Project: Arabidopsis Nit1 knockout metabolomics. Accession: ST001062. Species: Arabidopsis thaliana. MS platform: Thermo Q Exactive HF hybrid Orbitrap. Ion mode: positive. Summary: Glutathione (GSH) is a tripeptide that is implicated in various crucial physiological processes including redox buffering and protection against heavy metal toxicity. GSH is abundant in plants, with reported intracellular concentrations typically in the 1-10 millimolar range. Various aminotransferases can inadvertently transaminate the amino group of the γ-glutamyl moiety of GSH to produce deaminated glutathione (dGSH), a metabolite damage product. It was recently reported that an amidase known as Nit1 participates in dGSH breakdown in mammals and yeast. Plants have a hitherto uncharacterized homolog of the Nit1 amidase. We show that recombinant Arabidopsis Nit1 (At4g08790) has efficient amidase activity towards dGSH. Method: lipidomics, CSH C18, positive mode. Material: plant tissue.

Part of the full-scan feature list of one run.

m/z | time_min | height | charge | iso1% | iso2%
734.461 | 2.95 | 1.1e6 | 1 | 39 | -
471.345 | 2.95 | 1.1e6 | 1 | 27 | -
214.102 | 2.95 | 9.3e5 | - | - | -
449.363 | 2.95 | 4.9e5 | - | - | -
518.369 | 2.95 | 3.9e5 | - | - | -
850.522 | 2.96 | 2.1e6 | 1 | 47 | 14
283.263 | 2.96 | 2.0e6 | 1 | 20 | -
794.535 | 2.96 | 1.5e6 | 1 | 49 | -
328.321 | 2.96 | 5.6e5 | - | - | -
300.290 | 2.96 | 5.3e5 | - | - | -
150.354 | 2.96 | 6.0e5 | - | - | -
150.357 | 2.96 | 3.8e5 | - | - | -
270.243 | 2.97 | 3.5e6 | 1 | 18 | -
600.416 | 2.97 | 1.9e6 | - | - | -
473.432 | 2.97 | 1.0e6 | 1 | 34 | -
208.170 | 2.97 | 9.0e5 | - | - | -
430.364 | 2.97 | 7.5e5 | 1 | 28 | -
211.170 | 2.97 | 7.0e5 | - | - | -
209.154 | 2.97 | 6.8e5 | - | - | -
227.212 | 2.97 | 6.3e5 | - | - | -
270.280 | 2.97 | 5.7e5 | - | - | -
173.133 | 2.97 | 3.6e5 | - | - | -
778.511 | 2.98 | 2.4e6 | 1 | 43 | -
393.279 | 2.98 | 9.2e5 | 1 | 25 | -
193.159 | 2.98 | 7.9e5 | - | - | -
827.493 | 2.98 | 7.3e5 | - | - | -
581.421 | 2.98 | 5.5e5 | 1 | 32 | -
250.178 | 2.98 | 5.4e5 | - | - | -
599.433 | 2.98 | 5.3e5 | - | - | -
658.446 | 2.98 | 4.8e5 | 1 | 64 | -
806.543 | 2.98 | 4.3e5 | 1 | 44 | -
175.148 | 2.98 | 3.5e5 | - | - | -
1154.004 | 2.99 | 4.1e6 | 3 | 194 | -
455.335 | 2.99 | 4.9e5 | - | - | -
1161.332 | 2.99 | 4.8e5 | 3 | 206 | -
310.311 | 2.99 | 4.1e5 | - | - | -
711.576 | 2.99 | 1.2e6 | 1 | 39 | -
466.375 | 2.99 | 7.6e5 | - | - | -
749.449 | 2.99 | 7.5e5 | 1 | 42 | -
435.270 | 2.99 | 7.4e5 | 1 | 28 | -
970.611 | 2.99 | 4.4e5 | 1 | 60 | -
362.327 | 3.00 | 3.7e6 | 1 | 21 | -
801.478 | 3.00 | 3.0e6 | 1 | 52 | 17
599.410 | 3.00 | 2.1e6 | - | - | -
796.521 | 3.00 | 2.0e6 | 1 | 47 | 14
810.530 | 3.00 | 1.5e6 | 1 | 49 | -
975.566 | 3.00 | 1.4e6 | 1 | 60 | 20
327.290 | 3.00 | 1.1e6 | 1 | 19 | -
575.266 | 3.00 | 1.0e6 | 1 | 42 | -
986.606 | 3.00 | 8.5e5 | 1 | 55 | 21
597.248 | 3.00 | 5.9e5 | - | - | -
429.253 | 3.00 | 5.6e5 | 1 | 23 | -
611.467 | 3.00 | 4.9e5 | 1 | 46 | -
497.240 | 3.00 | 3.9e5 | - | - | -
550.359 | 3.01 | 2.1e6 | 1 | 30 | -
284.295 | 3.01 | 1.6e6 | 1 | 22 | -
555.315 | 3.01 | 1.5e6 | 1 | 30 | -
792.519 | 3.01 | 1.4e6 | 1 | 48 | -
991.561 | 3.01 | 1.0e6 | 1 | 53 | 24
829.507 | 3.01 | 9.7e5 | 1 | 50 | 17
544.364 | 3.02 | 9.0e5 | - | - | -
799.463 | 3.02 | 8.4e5 | 1 | 54 | -
830.457 | 3.03 | 1.4e6 | 1 | 50 | 15
815.493 | 3.03 | 1.2e6 | 1 | 47 | -
845.503 | 3.03 | 1.0e6 | 1 | 43 | -
196.619 | 3.03 | 5.4e5 | - | - | -
214.074 | 3.03 | 4.9e5 | - | - | -
973.551 | 3.03 | 1.0e6 | - | - | -
846.463 | 3.04 | 5.3e5 | 1 | 48 | -
848.679 | 3.04 | 4.1e5 | - | - | -
848.479 | 3.05 | 8.0e5 | - | - | -
748.476 | 3.05 | 6.4e5 | 1 | 33 | -
1143.663 | 3.05 | 4.9e5 | 3 | 137 | -
1060.597 | 3.06 | 3.0e6 | - | - | -
1059.595 | 3.06 | 2.1e6 | - | - | -
827.493 | 3.06 | 1.2e6 | 1 | 46 | -
974.553 | 3.06 | 6.0e5 | - | - | -
427.781 | 3.06 | 5.4e5 | 2 | 51 | -
968.595 | 3.06 | 3.6e5 | 1 | 54 | -
600.417 | 3.06 | 3.2e6 | - | - | -
623.408 | 3.06 | 2.5e6 | - | - | -
181.122 | 3.06 | 1.8e6 | 1 | 8 | -
918.662 | 3.06 | 1.8e6 | 2 | 150 | -
150.353 | 3.06 | 1.3e6 | - | - | -
491.352 | 3.06 | 8.8e5 | 1 | 37 | -
150.357 | 3.06 | 8.2e5 | 2 | 10 | -
796.552 | 3.06 | 7.1e5 | 1 | 40 | -
150.604 | 3.06 | 5.2e5 | - | - | -
509.363 | 3.06 | 4.0e5 | - | - | -
1076.900 | 3.07 | 1.7e6 | 3 | 181 | -
467.280 | 3.07 | 1.2e6 | 1 | 25 | -
567.420 | 3.07 | 1.1e6 | 1 | 50 | -
848.279 | 3.07 | 8.9e5 | - | - | -
848.078 | 3.07 | 5.4e5 | 1 | 32 | -
390.322 | 3.07 | 3.9e5 | - | - | -
466.411 | 3.07 | 3.8e5 | - | - | -
822.536 | 3.07 | 3.7e5 | - | - | -
854.555 | 3.09 | 4.6e5 | - | - | -
426.773 | 3.09 | 4.1e5 | 2 | 65 | -
607.292 | 3.09 | 4.0e6 | 1 | 38 | 10
780.527 | 3.09 | 2.1e6 | 1 | 49 | 12
478.411 | 3.09 | 6.1e5 | 1 | 27 | -
599.410 | 3.10 | 2.2e6 | - | - | -
450.379 | 3.10 | 1.5e6 | 1 | 32 | -
415.342 | 3.10 | 5.9e5 | - | - | -
433.353 | 3.10 | 4.6e5 | - | - | -
379.264 | 3.11 | 2.9e6 | 1 | 26 | -
363.269 | 3.11 | 1.2e6 | 1 | 27 | -
361.253 | 3.11 | 4.6e5 | - | - | -
378.358 | 3.11 | 3.6e5 | - | - | -
301.141 | 3.12 | 3.3e6 | 1 | 18 | -
815.493 | 3.12 | 5.0e5 | - | - | -
456.421 | 3.12 | 4.6e5 | - | - | -
371.400 | 3.12 | 4.0e5 | - | - | -
637.424 | 3.12 | 3.6e5 | - | - | -
440.789 | 3.12 | 6.0e5 | 2 | 42 | -
757.465 | 3.13 | 6.7e5 | 1 | 41 | -
337.253 | 3.13 | 5.5e5 | 1 | 31 | -
489.280 | 3.14 | 1.7e6 | 1 | 34 | -
479.252 | 3.14 | 1.7e6 | 1 | 27 | 29
624.411 | 3.14 | 9.6e5 | 1 | 23 | -
788.543 | 3.14 | 7.8e5 | 1 | 39 | -
810.530 | 3.14 | 4.5e5 | - | - | -
646.484 | 3.14 | 4.2e5 | - | - | -
846.565 | 3.14 | 4.0e5 | 1 | 38 | -
1065.340 | 3.14 | 3.6e5 | - | - | -
1071.569 | 3.14 | 2.1e6 | 3 | 162 | -
567.420 | 3.14 | 1.8e6 | 1 | 41 | 7
811.497 | 3.14 | 1.5e6 | - | - | -
812.504 | 3.14 | 1.3e6 | 1 | 43 | -
733.455 | 3.14 | 9.1e5 | - | - | -
770.533 | 3.14 | 7.1e5 | 1 | 60 | -
483.263 | 3.14 | 6.1e5 | 1 | 23 | -
819.597 | 3.15 | 3.7e6 | 1 | 47 | 15
1077.244 | 3.15 | 6.2e5 | 3 | 168 | -
405.319 | 3.15 | 4.2e5 | - | - | -
443.349 | 3.15 | 4.1e5 | - | - | -
437.267 | 3.16 | 4.1e6 | 1 | 24 | 3
783.466 | 3.16 | 3.8e6 | 1 | 54 | -
463.379 | 3.16 | 2.6e6 | 1 | 31 | -
1156.335 | 3.16 | 1.3e6 | - | - | -
778.509 | 3.16 | 1.0e6 | 1 | 48 | -
826.561 | 3.16 | 1.0e6 | 1 | 50 | -
127.665 | 3.16 | 9.3e5 | - | - | -
127.702 | 3.16 | 9.2e5 | - | - | -
607.292 | 3.16 | 8.4e5 | - | - | -
786.529 | 3.16 | 8.2e5 | 1 | 39 | -
127.739 | 3.16 | 7.1e5 | - | - | -
140.068 | 3.16 | 6.4e5 | - | - | -
127.628 | 3.16 | 5.2e5 | - | - | -
265.253 | 3.16 | 4.9e5 | - | - | -
127.776 | 3.16 | 4.7e5 | - | - | -
427.357 | 3.16 | 3.7e5 | - | - | -
1157.002 | 3.17 | 6.2e5 | - | - | -
160.023 | 3.17 | 5.9e5 | - | - | -
480.406 | 3.17 | 5.7e5 | - | - | -
214.106 | 3.17 | 5.5e5 | - | - | -
1156.669 | 3.17 | 1.0e6 | - | - | -
650.463 | 3.18 | 2.3e6 | - | - | -
826.522 | 3.18 | 2.2e6 | 1 | 46 | -
844.498 | 3.18 | 8.5e5 | - | - | -
366.264 | 3.18 | 8.0e5 | - | - | -
567.442 | 3.18 | 7.4e5 | - | - | -
849.454 | 3.19 | 4.7e5 | - | - | -
787.493 | 3.20 | 1.6e6 | 1 | 37 | 15
359.316 | 3.20 | 1.5e6 | 1 | 27 | -
341.306 | 3.20 | 6.2e5 | - | - | -
523.361 | 3.20 | 5.9e5 | - | - | -
981.717 | 3.20 | 4.4e5 | - | - | -
443.269 | 3.20 | 3.8e5 | - | - | -
803.493 | 3.20 | 3.6e5 | - | - | -
600.418 | 3.20 | 2.9e6 | - | - | -
918.662 | 3.20 | 2.6e6 | - | - | -
828.494 | 3.20 | 2.5e6 | 1 | 45 | -
150.354 | 3.20 | 9.0e5 | - | - | -
491.353 | 3.20 | 7.8e5 | 1 | 34 | -
150.357 | 3.20 | 6.0e5 | - | - | -
855.431 | 3.20 | 5.6e5 | - | - | -
822.564 | 3.20 | 4.1e5 | - | - | -
385.311 | 3.20 | 3.8e5 | - | - | -
150.604 | 3.20 | 3.8e5 | - | - | -
852.578 | 3.20 | 3.8e5 | 1 | 60 | -
242.121 | 3.21 | 5.5e5 | - | - | -
951.566 | 3.21 | 5.0e5 | - | - | -
310.311 | 3.22 | 3.3e6 | 1 | 22 | -
780.527 | 3.22 | 2.8e6 | 1 | 41 | -
666.471 | 3.22 | 2.5e6 | 1 | 38 | -
722.476 | 3.22 | 1.6e6 | 1 | 34 | -
813.549 | 3.22 | 9.6e5 | 1 | 46 | -
325.221 | 3.22 | 7.5e5 | - | - | -
688.454 | 3.22 | 7.4e5 | 1 | 29 | -
389.773 | 3.22 | 4.6e5 | 2 | 54 | -
129.102 | 3.22 | 3.9e5 | - | - | -
436.342 | 3.22 | 2.0e6 | 1 | 29 | -
301.141 | 3.22 | 1.9e6 | 1 | 21 | -
413.267 | 3.22 | 1.2e6 | 1 | 25 | -
818.530 | 3.22 | 6.4e5 | 1 | 50 | -
1059.594 | 3.22 | 5.6e5 | - | - | -
754.466 | 3.22 | 4.2e5 | - | - | -
830.555 | 3.23 | 3.6e6 | 1 | 50 | 13
806.457 | 3.23 | 1.8e6 | 1 | 45 | -
975.566 | 3.23 | 1.5e6 | 1 | 57 | 22
565.405 | 3.23 | 7.2e5 | 1 | 35 | -
206.090 | 3.23 | 6.4e5 | - | - | -
281.165 | 3.23 | 5.8e5 | - | - | -
970.611 | 3.23 | 5.7e5 | - | - | -
410.779 | 3.23 | 5.1e5 | 2 | 47 | -
181.122 | 3.24 | 2.0e6 | 1 | 11 | -
527.338 | 3.24 | 1.5e6 | 1 | 29 | -
190.620 | 3.24 | 1.2e6 | - | - | -
190.625 | 3.24 | 7.0e5 | - | - | -
827.493 | 3.24 | 5.3e5 | - | - | -
190.870 | 3.24 | 5.2e5 | - | - | -
1079.562 | 3.24 | 4.7e5 | - | - | -
1077.243 | 3.25 | 9.7e5 | 3 | 127 | -
1079.230 | 3.25 | 6.0e5 | - | - | -
812.544 | 3.25 | 2.3e6 | - | - | -
786.529 | 3.25 | 6.8e5 | 1 | 42 | -
781.465 | 3.25 | 5.0e5 | - | - | -
829.509 | 3.26 | 2.3e6 | 1 | 49 | 11
489.313 | 3.26 | 2.1e6 | 1 | 31 | -
567.420 | 3.26 | 1.6e6 | - | - | -
298.311 | 3.26 | 9.5e5 | - | - | -
820.550 | 3.26 | 8.9e5 | 1 | 68 | -
580.380 | 3.26 | 6.2e5 | - | - | -
810.528 | 3.26 | 5.8e5 | 1 | 45 | -
379.250 | 3.26 | 5.4e5 | - | - | -
808.558 | 3.27 | 4.0e6 | 1 | 43 | 9
557.444 | 3.27 | 2.9e6 | 2 | 82 | -
773.521 | 3.27 | 1.9e6 | 1 | 44 | 10
660.461 | 3.27 | 1.8e6 | 1 | 28 | -
736.598 | 3.27 | 1.6e6 | 2 | 107 | -
365.324 | 3.27 | 1.5e6 | - | - | -
431.389 | 3.27 | 1.5e6 | - | - | -
599.411 | 3.27 | 1.4e6 | - | - | -
285.279 | 3.27 | 1.4e6 | 1 | 12 | -
791.553 | 3.27 | 9.2e5 | 1 | 64 | -
249.258 | 3.27 | 8.9e5 | - | - | -
770.497 | 3.27 | 8.8e5 | 1 | 60 | -
156.113 | 3.27 | 8.7e5 | - | - | -
752.486 | 3.27 | 8.4e5 | - | - | -
506.339 | 3.27 | 8.4e5 | - | - | -
754.502 | 3.27 | 7.1e5 | 1 | 77 | -
801.577 | 3.27 | 6.2e5 | 1 | 27 | -
471.381 | 3.27 | 5.3e5 | - | - | -
150.354 | 3.27 | 4.4e5 | - | - | -
971.614 | 3.27 | 4.3e5 | - | - | -
184.898 | 3.27 | 4.1e5 | - | - | -
618.413 | 3.27 | 4.1e5 | - | - | -
682.467 | 3.27 | 7.1e5 | - | - | -
404.373 | 3.27 | 5.2e5 | - | - | -
776.509 | 3.28 | 3.6e6 | 1 | 49 | 19
549.319 | 3.28 | 6.2e5 | 1 | 25 | -
1055.084 | 3.28 | 4.6e5 | - | - | -
284.295 | 3.28 | 4.4e5 | - | - | -
623.408 | 3.29 | 1.7e6 | 1 | 47 | -
335.259 | 3.29 | 1.2e6 | - | - | -
790.559 | 3.29 | 1.1e6 | - | - | -
140.068 | 3.29 | 1.0e6 | - | - | -
744.518 | 3.29 | 8.0e5 | - | - | -
420.290 | 3.29 | 6.9e5 | - | - | -
770.535 | 3.29 | 5.0e5 | 1 | 70 | -
747.593 | 3.29 | 4.4e5 | - | - | -
828.576 | 3.29 | 3.9e5 | - | - | -
718.482 | 3.29 | 3.9e5 | - | - | -
846.566 | 3.29 | 3.8e5 | - | - | -
706.503 | 3.29 | 3.7e5 | - | - | -
758.473 | 3.29 | 1.8e6 | 1 | 57 | 20
787.495 | 3.29 | 1.6e6 | - | - | -
798.566 | 3.29 | 1.1e6 | - | - | -
810.490 | 3.29 | 1.1e6 | - | - | -
304.264 | 3.29 | 9.4e5 | - | - | -
627.463 | 3.29 | 5.3e5 | - | - | -
262.253 | 3.30 | 3.7e6 | 1 | 19 | -
1066.237 | 3.30 | 3.0e6 | 3 | 177 | -
567.420 | 3.30 | 2.6e6 | 1 | 43 | 12
806.541 | 3.30 | 2.2e6 | 1 | 41 | -
856.571 | 3.30 | 1.1e6 | 1 | 57 | -
449.286 | 3.30 | 6.6e5 | - | - | -
804.542 | 3.30 | 6.1e5 | 1 | 34 | -
336.326 | 3.30 | 5.9e5 | - | - | -
780.457 | 3.30 | 5.4e5 | 1 | 75 | 22
1081.926 | 3.30 | 5.3e5 | - | - | -
848.581 | 3.30 | 5.0e5 | - | - | -
439.319 | 3.30 | 4.8e5 | - | - | -
568.380 | 3.31 | 5.4e5 | 1 | 24 | -
427.781 | 3.31 | 5.4e5 | 1 | 32 | -
756.482 | 3.31 | 5.1e5 | 1 | 39 | -
817.472 | 3.32 | 1.5e6 | 1 | 47 | 9
353.248 | 3.32 | 4.9e5 | 1 | 24 | -
441.797 | 3.33 | 6.5e5 | 2 | 60 | -
854.593 | 3.33 | 4.1e5 | - | - | -
628.196 | 3.34 | 2.1e6 | 1 | 60 | 36
788.544 | 3.34 | 2.1e6 | 1 | 42 | -
325.221 | 3.34 | 9.6e5 | 1 | 16 | -
366.264 | 3.34 | 9.1e5 | - | - | -
815.528 | 3.34 | 8.9e5 | 1 | 51 | -
730.467 | 3.34 | 6.9e5 | 1 | 37 | -
882.587 | 3.34 | 5.7e5 | 1 | 55 | -
843.524 | 3.34 | 5.4e5 | 1 | 51 | -
209.081 | 3.34 | 4.7e5 | - | - | -
664.456 | 3.35 | 5.5e5 | 1 | 42 | -
440.789 | 3.35 | 3.6e5 | 2 | 49 | -
312.326 | 3.35 | 1.3e6 | 1 | 16 | -
814.520 | 3.36 | 6.9e5 | - | - | -
401.342 | 3.38 | 6.5e5 | 1 | 34 | -
507.366 | 3.38 | 3.8e5 | - | - | -
820.548 | 3.39 | 5.0e5 | - | - | -
420.773 | 3.39 | 3.6e5 | 2 | 55 | -
652.479 | 3.39 | 1.4e6 | 1 | 48 | -
214.080 | 3.39 | 1.2e6 | - | - | -
657.435 | 3.39 | 9.7e5 | - | - | -
789.548 | 3.39 | 7.5e5 | - | - | -
686.477 | 3.39 | 5.4e5 | 1 | 49 | -
680.512 | 3.39 | 5.3e5 | - | - | -
214.074 | 3.39 | 5.0e5 | - | - | -
259.148 | 3.39 | 4.6e5 | - | - | -
226.952 | 3.39 | 3.7e5 | - | - | -
854.592 | 3.39 | 3.7e5 | 1 | 44 | -
765.456 | 3.40 | 1.3e6 | 1 | 47 | 14
840.540 | 3.40 | 5.4e5 | 1 | 42 | -
760.501 | 3.40 | 5.3e5 | 1 | 56 | -
477.337 | 3.40 | 3.5e5 | - | - | -
141.001 | 3.41 | 3.7e6 | 1 | 7 | 5
232.120 | 3.41 | 1.2e6 | - | - | -
214.102 | 3.41 | 1.0e6 | - | - | -
159.030 | 3.41 | 8.3e5 | - | - | -
419.765 | 3.41 | 7.0e5 | - | - | -
312.326 | 3.42 | 5.9e5 | - | - | -
776.509 | 3.42 | 4.6e5 | 1 | 49 | -
659.482 | 3.42 | 4.4e5 | - | - | -
830.510 | 3.42 | 1.3e6 | 1 | 47 | -
794.532 | 3.42 | 8.9e5 | - | - | -
846.514 | 3.42 | 7.4e5 | 1 | 48 | -
678.495 | 3.43 | 1.8e6 | - | - | -
206.090 | 3.43 | 7.8e5 | - | - | -
953.581 | 3.43 | 7.0e5 | - | - | -
411.786 | 3.43 | 6.3e5 | - | - | -
350.255 | 3.43 | 6.3e5 | - | - | -
258.098 | 3.43 | 5.7e5 | - | - | -
823.568 | 3.43 | 5.3e5 | - | - | -
459.362 | 3.44 | 4.1e6 | 1 | 34 | 4
796.550 | 3.44 | 3.8e6 | 1 | 49 | -
137.857 | 3.44 | 2.9e6 | - | - | -
307.242 | 3.44 | 2.8e6 | 1 | 25 | -
587.467 | 3.44 | 2.2e6 | 1 | 44 | -
429.316 | 3.44 | 2.1e6 | 1 | 32 | -
138.104 | 3.44 | 1.8e6 | - | - | -
788.544 | 3.44 | 1.8e6 | - | - | -
730.467 | 3.44 | 1.7e6 | - | - | -
175.148 | 3.44 | 1.4e6 | - | - | -
605.479 | 3.44 | 1.3e6 | - | - | -
471.362 | 3.44 | 1.3e6 | - | - | -
138.108 | 3.44 | 1.2e6 | - | - | -
209.081 | 3.44 | 1.0e6 | - | - | -
767.530 | 3.44 | 9.0e5 | - | - | -
128.062 | 3.44 | 8.6e5 | - | - | -
411.305 | 3.44 | 8.0e5 | - | - | -
145.101 | 3.44 | 6.6e5 | - | - | -
219.175 | 3.44 | 6.5e5 | - | - | -
141.070 | 3.44 | 6.2e5 | - | - | -
135.117 | 3.44 | 5.8e5 | - | - | -
267.211 | 3.44 | 5.8e5 | - | - | -
133.101 | 3.44 | 5.6e5 | - | - | -
228.105 | 3.44 | 5.3e5 | - | - | -
165.070 | 3.44 | 4.8e5 | - | - | -
157.101 | 3.44 | 4.5e5 | - | - | -
349.252 | 3.44 | 4.5e5 | - | - | -
335.258 | 3.44 | 4.4e5 | - | - | -
159.117 | 3.44 | 4.1e5 | - | - | -
138.355 | 3.44 | 4.1e5 | - | - | -
495.362 | 3.44 | 3.9e5 | - | - | -
285.221 | 3.44 | 3.9e5 | - | - | -
595.415 | 3.44 | 3.7e5 | - | - | -
142.078 | 3.44 | 3.6e5 | - | - | -
345.258 | 3.44 | 2.7e6 | 1 | 32 | -
549.411 | 3.44 | 2.5e6 | 1 | 50 | -
167.034 | 3.44 | 2.4e6 | - | - | -
627.477 | 3.44 | 1.6e6 | 1 | 43 | -
261.149 | 3.44 | 1.5e6 | - | - | -
121.029 | 3.44 | 1.3e6 | - | - | -
1120.857 | 3.44 | 1.1e6 | - | - | -
1119.854 | 3.44 | 9.2e5 | - | - | -
321.258 | 3.44 | 9.0e5 | - | - | -
333.258 | 3.44 | 8.4e5 | - | - | -
193.159 | 3.44 | 5.6e5 | - | - | -
803.545 | 3.44 | 5.3e5 | - | - | -
363.269 | 3.44 | 4.5e5 | - | - | -
492.405 | 3.45 | 2.9e6 | 1 | 43 | -
875.632 | 3.45 | 1.7e6 | 2 | 118 | -
877.137 | 3.45 | 1.1e6 | - | - | -
770.534 | 3.46 | 3.3e6 | 1 | 44 | -
435.322 | 3.46 | 1.3e6 | - | - | -
464.373 | 3.46 | 1.0e6 | - | - | -
191.070 | 3.46 | 8.6e5 | - | - | -
785.483 | 3.46 | 7.1e5 | - | - | -
424.794 | 3.46 | 5.7e5 | 2 | 80 | -
966.631 | 3.46 | 5.2e5 | 1 | 95 | -
1159.846 | 3.46 | 4.2e5 | - | - | -
815.525 | 3.47 | 7.2e5 | - | - | -
